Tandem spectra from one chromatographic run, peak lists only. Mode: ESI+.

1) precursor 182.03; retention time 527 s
98.9762 ... 847
99.9794 ... 49
116.9866 ... 1000
117.9900 ... 57
134.9971 ... 897
136.0004 ... 52
140.0025 ... 79
153.0076 ... 109
158.0131 ... 136

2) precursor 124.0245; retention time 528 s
101.0092 ... 127
111.0212 ... 87
119.0197 ... 1000
120.0204 ... 89

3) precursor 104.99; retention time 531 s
53.0397 ... 67
58.0664 ... 821
60.0819 ... 387
70.0663 ... 900
86.0612 ... 65
88.0768 ... 1000

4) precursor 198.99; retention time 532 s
74.0975 ... 262
95.0613 ... 33
98.9762 ... 160
100.0765 ... 81
111.1175 ... 35
116.9728 ... 168
116.9865 ... 192
131.9961 ... 123
134.9971 ... 158
152.9696 ... 35
154.1342 ... 45
157.9753 ... 325
158.0128 ... 65
175.9643 ... 45
175.9859 ... 1000
176.0209 ... 33

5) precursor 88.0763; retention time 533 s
70.0662 ... 248
72.0454 ... 96
72.0818 ... 271
88.0766 ... 1000

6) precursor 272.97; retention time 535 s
58.9170 ... 62
98.9764 ... 111
107.9679 ... 107
272.9709 ... 1000

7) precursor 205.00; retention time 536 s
57.0710 ... 47
78.9533 ... 32
119.9794 ... 142
140.9529 ... 40
142.0355 ... 312
149.0240 ... 484
160.0463 ... 45
163.9691 ... 1000
181.9797 ... 583

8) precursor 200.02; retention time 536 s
74.0975 ... 386
98.9762 ... 607
100.0765 ... 135
116.9733 ... 195
116.9866 ... 681
118.9686 ... 63
131.9961 ... 126
133.9916 ... 77
134.9972 ... 602
140.0029 ... 63
153.0076 ... 63
157.9754 ... 396
158.0129 ... 127
158.9725 ... 57
159.9705 ... 208
175.9626 ... 46
175.9859 ... 1000
176.0226 ... 61
176.9888 ... 103
177.0052 ... 92
177.9813 ... 528
195.0185 ... 42

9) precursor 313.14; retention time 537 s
91.0552 ... 1000
92.0585 ... 50
98.9762 ... 45
116.9869 ... 35
149.0240 ... 526
205.0871 ... 60
271.9406 ... 92
272.9700 ... 70
289.9516 ... 521
290.9550 ... 38
307.9622 ... 227

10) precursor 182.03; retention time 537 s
98.9762 ... 877
99.9795 ... 44
116.9867 ... 1000
117.9901 ... 52
134.9971 ... 836
136.0006 ... 46
140.0023 ... 81
153.0077 ... 99
158.0132 ... 136

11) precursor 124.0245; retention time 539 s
101.0091 ... 125
111.0213 ... 80
119.0197 ... 1000
120.0204 ... 82

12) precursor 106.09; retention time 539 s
58.0662 ... 138
70.0662 ... 589
88.0766 ... 868
89.0798 ... 31
106.0871 ... 1000

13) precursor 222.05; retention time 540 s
98.9762 ... 745
116.9867 ... 768
134.9971 ... 561
140.0025 ... 534
149.0240 ... 71
153.0078 ... 68
158.0132 ... 1000
176.0238 ... 104
180.9791 ... 262
198.9900 ... 227

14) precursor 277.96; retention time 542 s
57.0710 ... 45
104.9931 ... 1000
149.0240 ... 323
157.0503 ... 135

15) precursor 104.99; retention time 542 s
58.0662 ... 132
60.0819 ... 68
70.0662 ... 716
88.0766 ... 1000

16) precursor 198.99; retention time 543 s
74.0975 ... 241
98.9762 ... 195
100.0765 ... 70
116.9730 ... 156
116.9865 ... 221
131.9960 ... 105
134.9971 ... 166
152.9700 ... 39
157.9754 ... 314
158.0128 ... 57
175.9644 ... 37
175.9860 ... 1000
176.0215 ... 41

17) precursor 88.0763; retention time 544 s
70.0663 ... 244
72.0455 ... 75
72.0819 ... 294
88.0767 ... 1000

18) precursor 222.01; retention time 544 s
98.9762 ... 720
116.9866 ... 688
134.9970 ... 614
140.0024 ... 560
149.0240 ... 46
153.0078 ... 53
158.0131 ... 1000
176.0236 ... 120
180.9791 ... 277
198.9897 ... 228

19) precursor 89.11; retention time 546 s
55.0554 ... 32
70.0662 ... 138
72.0454 ... 196
72.0818 ... 1000

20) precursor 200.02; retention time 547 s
74.0975 ... 406
98.9762 ... 626
100.0765 ... 126
116.9735 ... 161
116.9866 ... 761
118.9683 ... 52
131.9961 ... 135
133.9913 ... 63
134.9971 ... 600
140.0023 ... 77
152.9698 ... 46
153.0072 ... 76
157.9755 ... 316
158.0130 ... 134
158.9741 ... 53
159.9706 ... 147
175.9859 ... 1000
176.0235 ... 58
176.9853 ... 132
177.0060 ... 132
177.9813 ... 548
195.0179 ... 49

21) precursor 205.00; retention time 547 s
57.0711 ... 64
78.9531 ... 32
116.0537 ... 48
119.9794 ... 190
122.9426 ... 36
140.9531 ... 36
142.0355 ... 309
149.0238 ... 463
158.9638 ... 33
160.0463 ... 50
163.9691 ... 1000
181.9797 ... 562

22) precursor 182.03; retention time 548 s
98.9762 ... 850
99.9794 ... 45
116.9866 ... 1000
117.9900 ... 57
134.9971 ... 874
136.0005 ... 51
140.0025 ... 80
153.0076 ... 101
158.0132 ... 135

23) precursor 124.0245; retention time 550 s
101.0092 ... 118
111.0214 ... 98
119.0197 ... 1000
120.0206 ... 92

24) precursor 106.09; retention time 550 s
58.0663 ... 111
70.0662 ... 635
88.0767 ... 938
106.0871 ... 1000

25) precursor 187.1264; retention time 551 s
83.0864 ... 118
88.0225 ... 794
104.9931 ... 630
142.0691 ... 44
187.1271 ... 1000

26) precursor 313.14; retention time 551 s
91.0552 ... 1000
92.0585 ... 37
98.9766 ... 37
149.0239 ... 540
205.0867 ... 46
271.9400 ... 78
272.9708 ... 154
289.9518 ... 425
307.9627 ... 192

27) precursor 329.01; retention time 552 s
98.9850 ... 1000
104.9930 ... 68
174.9928 ... 377
176.9897 ... 185
247.0052 ... 53
251.0009 ... 73
252.9979 ... 135
329.0054 ... 32

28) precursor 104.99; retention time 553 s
58.0662 ... 280
60.0819 ... 130
70.0662 ... 709
86.0610 ... 32
88.0766 ... 1000

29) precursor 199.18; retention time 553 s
74.0975 ... 287
98.9762 ... 308
100.0766 ... 109
111.1175 ... 40
116.9731 ... 137
116.9865 ... 380
131.9960 ... 124
134.9971 ... 279
140.0025 ... 40
153.0078 ... 36
157.9753 ... 310
158.0131 ... 94
175.9641 ... 44
175.9859 ... 1000
176.0231 ... 59
176.9869 ... 54
177.0061 ... 56
199.1814 ... 320

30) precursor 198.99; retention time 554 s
74.0975 ... 293
98.9762 ... 178
100.0765 ... 106
116.9728 ... 158
116.9865 ... 188
131.9960 ... 110
134.9970 ... 160
148.9621 ... 31
152.9701 ... 37
157.9753 ... 309
158.0131 ... 70
175.9644 ... 44
175.9859 ... 1000
176.0228 ... 57

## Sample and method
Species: Avena barbata
Instrument: Q Exactive
Preparation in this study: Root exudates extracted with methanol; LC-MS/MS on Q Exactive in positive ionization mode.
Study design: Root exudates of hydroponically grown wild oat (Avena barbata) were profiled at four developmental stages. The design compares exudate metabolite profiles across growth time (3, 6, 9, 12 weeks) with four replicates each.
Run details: extract: methanol; time: 12 weeks; material: root exudate; method: positive mode, MS/MS, Q Exactive; setting: hydroponic culture
Data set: Avena barbata exudates at different growth stages
